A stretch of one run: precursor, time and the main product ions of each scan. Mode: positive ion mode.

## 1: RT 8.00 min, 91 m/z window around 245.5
idx,m/z,height
1,223.0626,999
2,182.9590,636
3,279.1550,575
4,223.9863,493
5,281.0489,480
6,149.0199,452
7,205.0824,396
8,207.0300,347
9,217.1040,338
10,141.9548,326
11,223.0884,325
12,267.0596,281
13,230.8898,280
14,208.9398,262

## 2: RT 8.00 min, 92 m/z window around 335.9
idx,m/z,height
1,281.0485,999
2,297.0804,705
3,301.1403,363
4,282.0497,317
5,299.0680,271
6,283.0479,184
7,298.0804,177
8,308.0861,154
9,371.0993,123
10,313.9000,122
11,355.0688,108
12,258.8613,101
13,300.8723,89
14,272.8754,78

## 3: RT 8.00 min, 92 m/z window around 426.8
idx,m/z,height
1,454.7798,999
2,455.2827,449
3,449.7883,99
4,441.7970,84
5,455.7818,80
6,404.7953,61
7,445.7887,60
8,465.2305,44
9,421.3267,44
10,371.7896,41
11,430.8861,40
12,504.3103,40
13,417.8027,39
14,393.2921,38

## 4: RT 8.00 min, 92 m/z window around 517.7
idx,m/z,height
1,611.2905,999
2,611.7900,758
3,441.7979,721
4,445.7927,652
5,601.2518,432
6,495.6867,316
7,442.7965,302
8,544.2153,296
9,371.7913,248
10,612.2932,219
11,601.7568,210
12,449.7860,201
13,443.7969,200
14,446.7933,200

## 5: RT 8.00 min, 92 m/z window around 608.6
idx,m/z,height
1,642.2759,999
2,642.0222,781
3,642.5247,716
4,672.7549,499
5,642.7740,415
6,673.2574,330
7,166.0833,285
8,756.8035,255
9,1037.5168,236
10,646.2696,234
11,757.2996,227
12,646.5193,220
13,643.0215,217
14,673.7577,210

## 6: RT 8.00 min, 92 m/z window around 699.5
idx,m/z,height
1,746.8663,999
2,747.3649,856
3,1180.5715,569
4,120.0780,504
5,1162.5560,503
6,166.0839,390
7,1181.5800,301
8,136.0744,295
9,1163.5632,288
10,1182.5779,284
11,747.8679,282
12,313.1540,219
13,1164.5343,218
14,279.1353,202

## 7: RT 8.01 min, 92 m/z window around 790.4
idx,m/z,height
1,961.4955,999
2,962.4993,447
3,1074.5829,359
4,1108.5472,352
5,756.3862,245
6,605.2960,240
7,756.0557,237
8,994.5000,237
9,120.0779,226
10,846.4678,214
11,199.1768,211
12,1109.5437,205
13,129.0994,185
14,963.4969,182

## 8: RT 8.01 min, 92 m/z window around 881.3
idx,m/z,height
1,1040.4578,999
2,1039.9557,908
3,990.3690,854
4,982.9325,852
5,983.4374,848
6,1123.4935,704
7,1122.9865,670
8,1040.9580,659
9,756.8000,651
10,926.8919,624
11,926.3934,611
12,1011.4495,581
13,764.3500,561
14,1123.9973,536

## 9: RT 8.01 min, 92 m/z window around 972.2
idx,m/z,height
1,1015.5328,999
2,1016.5382,538
3,932.9648,351
4,279.1299,340
5,931.9485,330
6,932.4491,279
7,962.4988,269
8,885.2189,192
9,850.4512,170
10,933.4571,168
11,838.5843,155
12,868.9373,148
13,1105.2799,146
14,961.4783,146

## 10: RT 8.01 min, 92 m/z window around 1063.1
idx,m/z,height
1,1037.5118,999
2,1038.5223,630
3,817.4515,438
4,811.3064,409
5,1037.5428,399
6,848.3597,390
7,1110.5177,383
8,813.2457,382
9,937.8878,366
10,848.5337,362
11,1063.5438,359
12,894.9354,358
13,938.5478,352
14,925.4716,349

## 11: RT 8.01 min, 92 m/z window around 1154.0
idx,m/z,height
1,1142.5969,999
2,1143.0808,829
3,1143.5762,593
4,1142.0933,563
5,1153.5946,381
6,1007.5057,311
7,1150.5864,293
8,862.4569,270
9,976.4494,243
10,1183.5371,238
11,1004.4478,237
12,1172.5240,237
13,994.4952,236
14,1151.6106,235

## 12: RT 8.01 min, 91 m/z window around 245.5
idx,m/z,height
1,223.0611,999
2,279.1568,940
3,182.9594,754
4,149.0210,675
5,223.9866,638
6,217.1039,565
7,205.0842,497
8,281.0473,437
9,207.0312,404
10,267.0618,359
11,239.0867,350
12,214.9107,316
13,246.8581,303
14,141.9541,295

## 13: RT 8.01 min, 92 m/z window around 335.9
idx,m/z,height
1,281.0479,999
2,297.0791,644
3,301.1396,348
4,282.0487,230
5,299.0685,214
6,298.0803,174
7,283.0432,140
8,313.9030,118
9,308.0845,110
10,300.8847,106
11,355.0708,103
12,258.8608,80
13,272.8743,64
14,300.0659,61

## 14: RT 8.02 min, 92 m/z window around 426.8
idx,m/z,height
1,454.7766,999
2,455.2792,329
3,449.7888,255
4,371.7978,169
5,445.7865,139
6,413.8079,138
7,441.8001,122
8,455.7749,90
9,430.8827,89
10,447.7900,84
11,450.7907,82
12,442.7945,77
13,367.7922,75
14,429.0865,75

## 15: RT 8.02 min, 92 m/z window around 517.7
idx,m/z,height
1,441.7979,999
2,445.7929,821
3,611.2900,660
4,442.7986,408
5,446.7946,333
6,371.7939,300
7,449.7877,273
8,611.7877,260
9,443.7980,260
10,601.2521,202
11,544.2112,197
12,495.6961,192
13,120.0791,166
14,447.7959,163

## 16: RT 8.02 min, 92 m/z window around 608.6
idx,m/z,height
1,642.2810,999
2,642.0234,727
3,642.5226,655
4,672.7552,616
5,673.2556,366
6,642.7778,328
7,166.0837,297
8,1037.5209,275
9,120.0786,216
10,757.3032,216
11,1038.5187,173
12,646.5172,166
13,788.3582,164
14,643.0274,158

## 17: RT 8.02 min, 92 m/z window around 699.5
idx,m/z,height
1,746.8692,999
2,747.3644,941
3,1162.5529,775
4,120.0784,616
5,1180.5750,551
6,1163.5574,514
7,166.0847,265
8,1181.5825,251
9,136.0737,238
10,624.3696,228
11,913.4518,198
12,747.8705,197
13,869.3691,192
14,313.1522,176

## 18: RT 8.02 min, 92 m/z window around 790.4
idx,m/z,height
1,961.4958,999
2,120.0792,530
3,962.5008,456
4,1181.5802,329
5,994.4935,323
6,1074.5900,301
7,1108.5582,291
8,129.1006,287
9,1109.5498,259
10,199.1781,240
11,937.4803,209
12,977.4872,200
13,465.2813,197
14,1191.6003,194

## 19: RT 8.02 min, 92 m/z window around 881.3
idx,m/z,height
1,1040.4580,999
2,990.3745,897
3,1039.9567,767
4,756.8043,741
5,982.9332,646
6,1123.4940,637
7,926.3978,615
8,764.3501,594
9,983.4291,579
10,1040.9667,542
11,926.8903,537
12,1123.9979,533
13,136.0729,522
14,1011.4515,509

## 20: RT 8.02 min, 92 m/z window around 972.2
idx,m/z,height
1,1015.5453,999
2,932.9495,639
3,932.4487,610
4,279.1324,512
5,931.9507,435
6,850.4785,415
7,961.5001,385
8,1017.5473,358
9,870.4288,331
10,962.4978,310
11,935.3792,287
12,1140.5161,266
13,900.2820,254
14,830.4015,253

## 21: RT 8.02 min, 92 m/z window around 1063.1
idx,m/z,height
1,1023.5381,999
2,996.4559,637
3,382.1348,598
4,796.6115,551
5,1041.4568,546
6,935.4147,537
7,1037.5312,524
8,912.8947,511
9,848.6099,493
10,942.5609,479
11,937.1704,478
12,920.5378,474
13,788.3921,457
14,848.4626,455

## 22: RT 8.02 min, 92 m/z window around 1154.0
idx,m/z,height
1,1161.5629,999
2,1143.0874,903
3,977.4353,755
4,900.4458,673
5,1142.0714,670
6,1144.5353,641
7,870.5265,636
8,915.5239,626
9,910.4247,624
10,1153.0826,615
11,1143.5822,583
12,898.4796,568
13,959.3851,561
14,1144.0563,554

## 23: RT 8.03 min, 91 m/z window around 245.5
idx,m/z,height
1,223.0609,999
2,182.9588,752
3,223.9867,620
4,149.0204,532
5,281.0481,509
6,279.1552,504
7,269.9526,491
8,271.9517,471
9,230.8860,456
10,207.0286,429
11,205.0805,413
12,141.9554,384
13,214.9118,367
14,217.1024,340

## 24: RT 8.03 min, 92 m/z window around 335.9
idx,m/z,height
1,281.0469,999
2,297.0786,745
3,301.1370,317
4,299.0708,287
5,282.0478,282
6,298.0798,186
7,283.0455,128
8,308.0865,121
9,313.9004,121
10,371.0994,95
11,272.8766,81
12,355.0663,77
13,341.8962,58
14,300.8857,58

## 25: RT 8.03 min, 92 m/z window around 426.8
idx,m/z,height
1,454.7778,999
2,441.7958,404
3,455.2831,400
4,445.7938,393
5,449.7849,306
6,403.7261,279
7,371.7931,221
8,511.3236,197
9,393.2891,195
10,404.7883,180
11,413.7943,178
12,292.1253,175
13,399.3436,171
14,432.8818,171

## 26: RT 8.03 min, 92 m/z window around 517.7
idx,m/z,height
1,441.7976,999
2,445.7896,955
3,442.7968,419
4,371.7918,327
5,611.2926,322
6,446.7910,289
7,443.7957,263
8,449.7839,213
9,459.8054,178
10,482.8210,167
11,611.7881,167
12,447.7917,155
13,486.8156,128
14,463.7971,125

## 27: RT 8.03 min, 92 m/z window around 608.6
idx,m/z,height
1,642.2744,999
2,642.0280,604
3,672.7612,603
4,642.5275,483
5,642.7669,464
6,166.0828,364
7,136.0723,349
8,1037.5142,336
9,673.2581,330
10,764.3546,305
11,120.0783,266
12,673.7542,263
13,647.3684,235
14,757.2986,195

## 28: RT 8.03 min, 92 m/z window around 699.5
idx,m/z,height
1,746.8617,999
2,747.3699,727
3,120.0778,544
4,1180.5764,459
5,1163.5532,294
6,1162.5583,196
7,1181.5897,187
8,747.8671,184
9,1162.5155,174
10,913.4576,164
11,136.0725,151
12,166.0828,148
13,624.3644,147
14,313.1533,129

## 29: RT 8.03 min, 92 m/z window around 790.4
idx,m/z,height
1,120.0778,999
2,961.4942,805
3,129.0997,664
4,1181.5762,601
5,1180.5673,568
6,1074.5712,429
7,1198.5771,384
8,328.1486,360
9,763.0270,339
10,1163.5546,336
11,762.7016,307
12,963.5099,282
13,962.4841,275
14,1075.5802,264

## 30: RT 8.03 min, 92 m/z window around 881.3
idx,m/z,height
1,764.3527,999
2,765.3469,930
3,136.0731,878
4,1039.9526,719
5,1040.4546,697
6,983.4341,671
7,990.3662,654
8,756.8020,524
9,167.0785,482
10,926.4033,472
11,340.1807,466
12,1011.9516,449
13,1122.9832,416
14,1041.4688,399

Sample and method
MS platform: TripleTOF 6600
